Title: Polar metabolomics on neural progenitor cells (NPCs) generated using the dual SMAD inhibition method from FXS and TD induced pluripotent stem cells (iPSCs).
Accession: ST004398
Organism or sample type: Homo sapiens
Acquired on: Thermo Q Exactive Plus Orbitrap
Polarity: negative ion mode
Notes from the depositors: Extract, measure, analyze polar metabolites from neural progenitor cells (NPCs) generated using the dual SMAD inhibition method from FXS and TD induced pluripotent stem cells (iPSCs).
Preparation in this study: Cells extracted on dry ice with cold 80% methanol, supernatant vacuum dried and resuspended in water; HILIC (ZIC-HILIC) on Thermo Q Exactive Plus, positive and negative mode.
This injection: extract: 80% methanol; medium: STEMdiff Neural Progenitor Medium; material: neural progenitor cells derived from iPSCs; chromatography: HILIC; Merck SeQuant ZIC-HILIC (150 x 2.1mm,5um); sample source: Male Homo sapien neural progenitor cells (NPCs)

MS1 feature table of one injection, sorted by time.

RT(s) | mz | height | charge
117 | 845.574 | 1.5e5 | -
117 | 127.014 | 1.5e5 | -
117 | 217.084 | 1.5e5 | -
117 | 163.069 | 1.4e5 | -
117 | 192.088 | 1.3e5 | -
117 | 596.335 | 1.7e5 | 1
117 | 267.197 | 1.6e5 | -
119 | 136.014 | 2.9e5 | -
119 | 92.013 | 2.2e5 | -
119 | 790.523 | 2.0e5 | 1
119 | 764.509 | 2.0e5 | -
119 | 83.032 | 1.9e5 | -
119 | 102.055 | 1.3e5 | -
119 | 271.155 | 2.4e5 | 1
120 | 818.557 | 1.3e6 | 1
120 | 205.159 | 1.1e6 | -
120 | 221.154 | 8.5e5 | 1
120 | 236.096 | 3.7e5 | 1
120 | 239.059 | 2.2e5 | -
120 | 255.160 | 1.9e5 | -
120 | 307.155 | 1.8e5 | -
120 | 130.086 | 1.5e5 | -
120 | 213.185 | 1.4e5 | -
120 | 671.467 | 3.3e5 | -
120 | 244.138 | 3.0e5 | -
121 | 411.239 | 8.1e5 | 1
121 | 199.170 | 6.4e5 | -
121 | 269.140 | 4.7e5 | 1
121 | 766.526 | 4.5e5 | 1
121 | 716.525 | 4.1e5 | -
121 | 263.165 | 3.9e5 | 1
121 | 844.572 | 3.8e5 | -
121 | 645.451 | 3.0e5 | 1
121 | 297.171 | 2.3e5 | 1
121 | 279.124 | 2.3e5 | -
121 | 274.049 | 2.0e5 | 2
121 | 752.561 | 1.9e5 | -
121 | 549.105 | 1.9e5 | 1
121 | 674.485 | 1.9e5 | -
121 | 91.176 | 1.8e5 | -
121 | 249.149 | 1.7e5 | -
121 | 281.176 | 1.6e5 | -
121 | 295.155 | 1.6e5 | -
121 | 271.228 | 1.3e5 | -
121 | 96.968 | 1.3e5 | -
122 | 401.088 | 3.6e5 | 1
122 | 291.161 | 1.3e5 | -
123 | 726.546 | 5.9e5 | 1
123 | 427.234 | 5.8e5 | 1
123 | 700.530 | 5.7e5 | 1
123 | 699.496 | 3.3e5 | 1
123 | 207.138 | 1.3e5 | -
123 | 506.289 | 3.2e5 | 1
123 | 672.470 | 1.5e5 | -
124 | 673.482 | 4.8e5 | -
124 | 327.181 | 4.3e5 | 1
124 | 362.172 | 3.5e5 | 1
124 | 265.181 | 2.5e5 | -
124 | 524.300 | 1.9e5 | 1
124 | 211.133 | 1.6e5 | -
124 | 283.155 | 1.4e5 | -
125 | 325.166 | 3.1e5 | -
126 | 171.138 | 7.3e5 | -
126 | 744.551 | 3.8e5 | 1
126 | 522.284 | 2.6e5 | 1
126 | 806.593 | 2.0e5 | -
126 | 185.154 | 1.9e5 | -
126 | 209.154 | 1.9e5 | -
126 | 616.472 | 4.5e5 | -
126 | 253.145 | 3.3e5 | 1
126 | 597.305 | 1.5e5 | 1
127 | 848.601 | 4.5e5 | 1
127 | 329.191 | 2.7e5 | 1
127 | 254.031 | 1.4e5 | -
127 | 599.321 | 1.4e5 | 1
129 | 214.073 | 1.3e6 | -
129 | 183.067 | 1.2e6 | -
129 | 225.089 | 1.2e6 | 1
129 | 184.062 | 1.1e6 | -
129 | 212.094 | 1.0e6 | -
129 | 117.020 | 9.2e5 | -
129 | 147.030 | 8.7e5 | -
129 | 196.062 | 8.7e5 | -
129 | 228.089 | 8.5e5 | -
129 | 178.061 | 8.2e5 | -
129 | 200.057 | 8.0e5 | -
129 | 763.562 | 7.7e5 | 1
129 | 159.030 | 7.4e5 | -
129 | 199.073 | 7.2e5 | -
129 | 158.035 | 7.1e5 | -
129 | 211.073 | 6.9e5 | -
129 | 176.082 | 6.8e5 | -
129 | 237.089 | 6.3e5 | -
129 | 199.062 | 6.2e5 | -
129 | 230.068 | 5.9e5 | -
129 | 143.035 | 5.8e5 | -
129 | 229.084 | 5.7e5 | -
129 | 241.084 | 5.7e5 | -
129 | 100.998 | 5.6e5 | -
129 | 176.057 | 5.5e5 | -
129 | 201.089 | 5.4e5 | -
129 | 170.046 | 5.2e5 | -
129 | 182.046 | 5.1e5 | -
129 | 242.105 | 5.1e5 | -
129 | 226.073 | 5.0e5 | -
129 | 172.051 | 5.0e5 | -
129 | 243.100 | 4.8e5 | -
129 | 224.094 | 4.8e5 | -
129 | 255.100 | 4.8e5 | -
129 | 232.084 | 4.5e5 | -
129 | 118.003 | 4.3e5 | -
129 | 251.105 | 4.2e5 | -
129 | 227.105 | 4.2e5 | -
129 | 218.104 | 4.1e5 | -
129 | 187.098 | 3.9e5 | -
129 | 267.100 | 3.7e5 | -
129 | 252.100 | 3.7e5 | -
129 | 215.093 | 3.7e5 | -
129 | 146.046 | 3.6e5 | -
129 | 240.089 | 3.6e5 | -
129 | 257.116 | 3.5e5 | -
129 | 253.084 | 3.4e5 | -
129 | 244.084 | 3.4e5 | -
129 | 227.068 | 3.3e5 | -
129 | 189.089 | 3.3e5 | -
129 | 219.088 | 3.2e5 | -
129 | 206.068 | 3.2e5 | -
129 | 147.055 | 3.2e5 | -
129 | 269.116 | 3.2e5 | -
129 | 144.019 | 3.1e5 | -
129 | 109.003 | 3.1e5 | -
129 | 96.044 | 3.1e5 | -
129 | 226.109 | 3.1e5 | -
129 | 231.100 | 3.1e5 | -
129 | 174.041 | 3.0e5 | -
129 | 264.100 | 3.0e5 | -
129 | 215.068 | 3.0e5 | -
129 | 238.084 | 3.0e5 | -
129 | 134.054 | 3.0e5 | -
129 | 106.043 | 2.9e5 | -
129 | 190.061 | 2.9e5 | -
129 | 217.084 | 2.8e5 | -
129 | 253.121 | 2.7e5 | -
129 | 119.048 | 2.7e5 | -
129 | 464.315 | 2.6e5 | 1
129 | 271.095 | 2.6e5 | -
129 | 222.078 | 2.6e5 | -
129 | 131.060 | 2.6e5 | -
129 | 220.083 | 2.6e5 | -
129 | 199.098 | 2.6e5 | -
129 | 480.311 | 2.5e5 | -
129 | 282.111 | 2.4e5 | -
129 | 240.100 | 2.4e5 | -
129 | 728.560 | 2.4e5 | -
129 | 92.013 | 2.4e5 | -
129 | 197.057 | 2.3e5 | -
129 | 296.127 | 2.3e5 | -
129 | 192.077 | 2.3e5 | -
129 | 239.068 | 2.3e5 | -
129 | 194.056 | 2.2e5 | -
129 | 273.111 | 2.2e5 | -
129 | 231.088 | 2.2e5 | -
129 | 175.025 | 2.2e5 | -
129 | 245.079 | 2.2e5 | -
129 | 266.116 | 2.2e5 | -
129 | 221.068 | 2.2e5 | -
129 | 278.116 | 2.1e5 | -
129 | 170.071 | 2.1e5 | -
129 | 245.115 | 2.1e5 | -
129 | 108.044 | 2.1e5 | -
129 | 258.100 | 2.1e5 | -
129 | 257.079 | 2.0e5 | -
129 | 192.088 | 2.0e5 | -
129 | 249.089 | 2.0e5 | -
129 | 242.068 | 2.0e5 | -
129 | 281.116 | 2.0e5 | -
129 | 195.067 | 2.0e5 | -
129 | 234.099 | 2.0e5 | -
129 | 283.095 | 1.9e5 | -
129 | 256.095 | 1.9e5 | -
129 | 148.014 | 1.9e5 | -
129 | 259.095 | 1.8e5 | -
129 | 244.120 | 1.7e5 | -
129 | 256.084 | 1.7e5 | -
129 | 176.093 | 1.7e5 | -
129 | 254.116 | 1.6e5 | -
129 | 145.059 | 1.6e5 | -
129 | 308.127 | 1.6e5 | -
129 | 270.100 | 1.6e5 | -
129 | 429.250 | 1.6e5 | 1
129 | 280.096 | 1.6e5 | -
129 | 224.057 | 1.6e5 | -
129 | 265.121 | 1.6e5 | -
129 | 228.100 | 1.6e5 | -
129 | 235.074 | 1.5e5 | -
129 | 233.079 | 1.5e5 | -
129 | 103.029 | 1.5e5 | -
129 | 192.041 | 1.4e5 | -
129 | 260.079 | 1.4e5 | -
129 | 238.073 | 1.4e5 | -
129 | 292.132 | 1.4e5 | -
129 | 280.132 | 1.4e5 | -
129 | 254.105 | 1.4e5 | -
129 | 229.073 | 1.4e5 | -
129 | 274.095 | 1.4e5 | -
129 | 181.072 | 1.4e5 | -
129 | 247.095 | 1.4e5 | -
129 | 248.115 | 1.4e5 | -
129 | 305.127 | 1.4e5 | -
129 | 247.084 | 1.4e5 | -
129 | 284.127 | 1.4e5 | -
129 | 228.052 | 1.4e5 | -
129 | 263.105 | 1.3e5 | -
129 | 260.115 | 1.3e5 | -
129 | 462.300 | 4.3e5 | 1
129 | 617.475 | 1.8e5 | -
130 | 478.294 | 8.3e5 | 1
130 | 165.040 | 7.7e5 | -
130 | 761.418 | 2.3e5 | -
130 | 582.342 | 2.0e5 | 1
130 | 805.445 | 1.9e5 | -
130 | 849.471 | 1.4e5 | -
130 | 436.284 | 3.7e5 | 1
131 | 177.091 | 7.4e5 | -
131 | 115.002 | 1.3e5 | -
133 | 556.326 | 2.9e5 | -
133 | 452.279 | 1.6e5 | 1
133 | 752.561 | 1.5e5 | -
133 | 795.559 | 1.5e5 | -
133 | 435.252 | 1.5e5 | 1
133 | 212.075 | 1.4e5 | -
133 | 409.236 | 1.5e5 | 1
134 | 211.097 | 4.8e5 | -
136 | 137.035 | 1.3e6 | -
136 | 108.055 | 1.2e6 | -
136 | 187.062 | 1.2e6 | -
136 | 213.089 | 1.2e6 | -
136 | 202.073 | 1.2e6 | -
136 | 158.046 | 1.1e6 | -
136 | 119.024 | 1.1e6 | -
136 | 116.024 | 1.1e6 | -
136 | 210.078 | 1.1e6 | -
136 | 190.073 | 1.0e6 | -
136 | 89.013 | 9.4e5 | -
136 | 135.030 | 8.9e5 | -
136 | 117.019 | 8.9e5 | -
136 | 185.082 | 8.8e5 | -
136 | 200.093 | 8.6e5 | -
136 | 138.030 | 8.5e5 | -
136 | 164.046 | 8.4e5 | -
136 | 201.078 | 8.3e5 | -
136 | 135.055 | 8.1e5 | -
136 | 133.059 | 7.6e5 | -
136 | 119.060 | 7.6e5 | -
136 | 120.019 | 7.6e5 | -
136 | 147.030 | 7.4e5 | -
136 | 191.093 | 7.3e5 | -
136 | 174.078 | 7.3e5 | -
136 | 166.061 | 7.2e5 | -
136 | 139.050 | 7.0e5 | -
136 | 132.019 | 6.9e5 | -
136 | 174.066 | 6.9e5 | -
136 | 156.056 | 6.8e5 | -
136 | 162.077 | 6.8e5 | -
136 | 188.057 | 6.6e5 | -
136 | 158.071 | 6.5e5 | -
136 | 155.035 | 6.5e5 | -
136 | 140.045 | 6.4e5 | -
136 | 213.113 | 6.3e5 | -
136 | 204.088 | 6.3e5 | -
136 | 169.051 | 6.1e5 | -
136 | 160.062 | 5.9e5 | -
136 | 203.093 | 5.9e5 | -
136 | 162.030 | 5.6e5 | -
136 | 239.105 | 5.5e5 | -
136 | 151.050 | 5.4e5 | -
136 | 205.072 | 5.3e5 | -
136 | 151.061 | 5.3e5 | -
136 | 143.035 | 5.1e5 | -
136 | 177.041 | 4.9e5 | -
136 | 135.019 | 4.8e5 | -
136 | 203.057 | 4.6e5 | -
136 | 110.023 | 4.6e5 | -
136 | 185.046 | 4.5e5 | -
136 | 218.068 | 4.3e5 | -
136 | 188.093 | 4.3e5 | -
136 | 142.040 | 4.3e5 | -
136 | 115.029 | 4.1e5 | -
136 | 153.030 | 4.1e5 | -
136 | 100.003 | 4.0e5 | -
136 | 149.035 | 3.9e5 | -
136 | 189.041 | 3.8e5 | -
136 | 217.073 | 3.6e5 | -
136 | 223.073 | 3.6e5 | -
136 | 112.039 | 3.6e5 | -
136 | 212.057 | 3.6e5 | -
136 | 170.046 | 3.5e5 | -
136 | 187.073 | 3.4e5 | -
136 | 117.045 | 3.4e5 | -
136 | 167.107 | 3.4e5 | -
136 | 213.078 | 3.3e5 | -
136 | 108.032 | 3.3e5 | -
136 | 106.043 | 3.3e5 | -
136 | 180.077 | 3.3e5 | -
136 | 190.061 | 3.1e5 | -
136 | 144.019 | 3.1e5 | -
136 | 141.029 | 3.0e5 | -
136 | 149.082 | 3.0e5 | -
136 | 146.046 | 2.9e5 | -
136 | 207.088 | 2.8e5 | -
136 | 151.070 | 2.7e5 | -
136 | 178.072 | 2.6e5 | -
136 | 215.068 | 2.6e5 | -
136 | 168.040 | 2.5e5 | -
136 | 197.083 | 2.4e5 | -
136 | 155.045 | 2.4e5 | -
136 | 153.066 | 2.4e5 | -
136 | 246.100 | 2.3e5 | -
136 | 182.056 | 2.3e5 | -
136 | 180.041 | 2.3e5 | -
136 | 189.089 | 2.2e5 | -
136 | 250.085 | 2.2e5 | -
136 | 216.052 | 2.2e5 | -
136 | 139.061 | 2.1e5 | -
136 | 215.105 | 2.1e5 | -
136 | 152.082 | 2.0e5 | -
136 | 206.068 | 2.0e5 | -
136 | 192.041 | 2.0e5 | -
136 | 207.052 | 1.9e5 | -
136 | 226.084 | 1.9e5 | -
136 | 164.057 | 1.9e5 | -
136 | 195.052 | 1.9e5 | -
136 | 268.096 | 1.9e5 | -
136 | 204.052 | 1.8e5 | -
136 | 270.111 | 1.8e5 | -
136 | 215.057 | 1.8e5 | -
136 | 174.030 | 1.7e5 | -
136 | 241.121 | 1.6e5 | -
136 | 233.068 | 1.5e5 | -
136 | 160.087 | 1.5e5 | -
136 | 96.019 | 1.5e5 | -
136 | 166.025 | 1.5e5 | -
136 | 178.025 | 1.4e5 | -
136 | 279.100 | 1.4e5 | -
136 | 219.052 | 1.3e5 | -
136 | 285.111 | 1.3e5 | -
136 | 209.067 | 1.3e5 | -
137 | 134.071 | 1.0e6 | -
137 | 164.082 | 7.0e5 | -
137 | 135.066 | 6.3e5 | -
137 | 176.046 | 5.1e5 | -
137 | 137.046 | 4.1e5 | -
137 | 199.115 | 3.2e5 | -
137 | 119.035 | 2.6e5 | -
137 | 192.088 | 1.8e5 | -
137 | 214.109 | 1.7e5 | -
137 | 153.041 | 1.5e5 | -
137 | 195.067 | 1.4e5 | -
137 | 167.045 | 1.3e5 | -
137 | 242.176 | 4.3e5 | 1
138 | 100.998 | 1.1e6 | -
138 | 76.003 | 7.1e5 | -
138 | 115.014 | 6.1e5 | -
138 | 97.003 | 5.7e5 | -
138 | 76.987 | 5.6e5 | -
138 | 148.062 | 3.4e5 | -
138 | 126.030 | 3.3e5 | -
138 | 85.003 | 3.1e5 | -
138 | 121.003 | 2.7e5 | -
138 | 93.044 | 2.6e5 | -
138 | 139.014 | 2.5e5 | -
138 | 85.039 | 2.5e5 | -
138 | 101.982 | 1.9e5 | -
138 | 176.093 | 1.7e5 | -
138 | 93.019 | 1.3e5 | -
138 | 721.400 | 1.2e5 | 2
140 | 74.023 | 1.2e6 | -
140 | 75.007 | 9.5e5 | -
140 | 132.029 | 3.1e5 | -
140 | 124.014 | 3.1e5 | -
140 | 112.003 | 2.5e5 | -
140 | 192.077 | 2.1e5 | -
140 | 873.671 | 1.7e5 | -
140 | 151.025 | 1.6e5 | -
140 | 82.048 | 1.6e5 | -
140 | 103.029 | 1.4e5 | -
140 | 192.052 | 1.4e5 | -
140 | 174.086 | 1.3e5 | -
141 | 129.091 | 8.7e5 | -
141 | 171.102 | 3.6e5 | -
143 | 849.607 | 1.9e5 | -
144 | 117.020 | 7.5e5 | -
144 | 156.041 | 1.9e5 | -
144 | 72.008 | 1.7e5 | -
144 | 195.052 | 1.4e5 | -
146 | 104.024 | 4.9e5 | -
146 | 285.126 | 4.0e5 | 1
146 | 157.086 | 4.0e5 | -
146 | 84.019 | 3.1e5 | -
146 | 72.992 | 3.0e5 | -
